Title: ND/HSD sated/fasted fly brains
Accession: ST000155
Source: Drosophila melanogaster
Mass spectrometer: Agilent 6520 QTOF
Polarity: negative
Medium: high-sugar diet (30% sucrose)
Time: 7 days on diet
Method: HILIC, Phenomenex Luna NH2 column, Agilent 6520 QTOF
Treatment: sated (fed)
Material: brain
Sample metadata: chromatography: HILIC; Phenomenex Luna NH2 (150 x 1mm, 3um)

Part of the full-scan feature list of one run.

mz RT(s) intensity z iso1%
321.217 128 1.0e3 - -
588.483 128 9.8e2 - -
352.245 128 9.7e2 - -
176.928 128 9.6e2 - -
392.244 128 9.6e2 - -
193.053 128 9.2e2 - -
580.530 128 9.0e2 - -
401.291 128 8.7e2 - -
315.268 128 8.4e2 - -
637.587 128 8.3e2 - -
539.513 128 7.4e2 - -
594.565 128 7.0e2 - -
368.237 128 6.8e2 - -
313.081 129 2.6e3 - -
529.460 129 2.1e3 - -
385.178 129 2.0e3 - -
284.272 129 1.6e3 - -
515.355 129 1.4e3 - -
342.258 129 1.3e3 - -
834.587 129 1.2e3 1 44
326.236 129 1.1e3 - -
224.027 129 1.1e3 - -
762.529 129 1.1e3 1 46
784.576 129 9.9e2 1 67
576.491 129 9.2e2 - -
552.496 129 8.7e2 - -
375.284 129 8.4e2 - -
586.516 129 7.6e2 - -
860.599 129 7.5e2 - -
267.110 129 7.1e2 - -
348.227 130 2.3e3 - -
756.559 130 1.8e3 1 51
758.571 130 1.7e3 1 51
725.513 130 1.5e3 - -
378.217 130 1.5e3 - -
417.315 130 1.5e3 - -
346.223 130 1.5e3 - -
596.336 130 1.4e3 - -
543.463 130 1.3e3 - -
488.311 130 1.1e3 - -
